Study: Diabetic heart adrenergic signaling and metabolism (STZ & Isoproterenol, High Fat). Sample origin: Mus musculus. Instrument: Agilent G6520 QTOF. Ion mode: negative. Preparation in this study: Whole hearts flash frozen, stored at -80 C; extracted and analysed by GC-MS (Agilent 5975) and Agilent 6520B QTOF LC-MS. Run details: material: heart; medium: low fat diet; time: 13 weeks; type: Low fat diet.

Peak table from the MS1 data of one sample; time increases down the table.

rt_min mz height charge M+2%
7.63 248.959 8.6e2 - -
7.63 407.143 7.8e2 - -
7.63 185.106 7.7e2 - -
7.64 848.512 1.2e3 - -
7.64 673.224 1.1e3 1 -
7.64 802.525 1.1e3 - -
7.64 152.986 1.0e3 - -
7.66 1195.568 8.6e2 1 -
7.66 130.073 8.5e2 - -
7.68 289.043 1.0e3 - -
7.69 780.508 1.2e3 - -
7.69 682.561 8.1e2 - -
7.69 908.505 7.9e2 - -
7.69 656.232 7.5e2 - -
7.71 538.488 2.2e3 1 -
7.71 215.152 9.2e2 - -
7.71 657.547 8.8e2 - -
7.73 759.487 1.2e3 - -
7.73 205.096 8.0e2 - -
7.73 846.636 7.3e2 - -
7.74 329.220 3.3e3 1 -
7.74 766.515 7.9e2 - -
7.74 782.533 7.8e2 - -
7.74 1191.540 7.3e2 1 50
7.76 223.045 1.1e3 - -
7.76 171.126 8.1e2 - -
7.78 157.077 1.4e3 - -
7.78 146.017 9.7e2 - -
7.78 670.558 8.9e2 - -
7.78 791.515 8.8e2 - -
7.79 157.108 1.2e3 - -
7.79 770.493 1.0e3 - -
7.81 154.937 1.5e3 - -
7.81 576.461 1.1e3 - -
7.81 271.086 1.1e3 - -
7.81 727.521 1.0e3 - -
7.81 778.527 9.7e2 - -
7.81 275.091 8.7e2 - -
7.83 443.111 1.6e3 - -
7.83 585.280 1.4e3 - -
7.84 258.907 1.1e3 - -
7.84 776.515 9.1e2 - -
7.84 479.155 8.8e2 - -
7.84 668.547 8.2e2 - -
7.86 821.516 2.9e3 - -
7.88 176.034 1.6e3 - -
7.88 848.511 1.1e3 - -
7.88 780.496 9.3e2 - -
7.88 765.503 9.2e2 - -
7.88 958.198 7.6e2 - -
7.89 173.106 2.2e3 - -
7.91 822.510 1.4e3 - -
7.91 684.572 1.0e3 - -
7.91 374.160 8.7e2 - -
7.93 164.025 2.3e3 - -
7.93 593.248 1.5e3 - -
7.93 635.188 1.1e3 - -
7.93 134.051 1.0e3 - -
7.94 120.035 2.7e3 - -
7.94 802.527 9.8e2 - -
7.94 165.040 8.7e2 - -
7.94 254.163 8.1e2 - -
7.96 142.042 2.0e3 - -
7.96 794.515 1.5e3 - -
7.98 569.250 3.5e3 - -
7.98 599.209 2.1e3 - -
7.98 846.512 1.3e3 - -
7.98 833.544 9.2e2 - -
7.99 629.220 7.9e2 - -
8.01 172.088 1.2e3 - -
8.01 289.046 9.5e2 - -
8.03 172.947 2.0e3 - -
8.03 570.255 9.7e2 - -
8.04 824.528 7.4e2 - -
8.06 245.126 2.3e3 - -
8.06 806.499 1.4e3 - -
8.06 247.032 1.0e3 - -
8.08 201.138 1.7e3 - -
8.08 253.204 1.5e3 - -
8.08 779.460 1.2e3 - -
8.08 872.534 1.2e3 - -
8.08 187.087 8.9e2 - -
8.08 241.077 7.4e2 - -
8.09 442.114 1.4e3 - -
8.09 122.959 1.1e3 - -
8.09 157.110 9.0e2 - -
8.09 483.095 9.0e2 - -
8.11 170.071 2.0e3 - -
8.11 227.188 1.5e3 - -
8.11 161.073 1.1e3 - -
8.13 567.235 8.8e2 - -
8.13 862.523 8.6e2 - -
8.14 201.135 2.1e3 - -
8.14 769.467 1.3e3 - -
8.14 765.494 1.1e3 - -
8.14 465.132 9.1e2 - -
8.14 514.268 8.4e2 - -
8.14 232.988 8.0e2 - -
8.18 806.487 1.4e3 - -
8.18 941.458 8.3e2 1 56
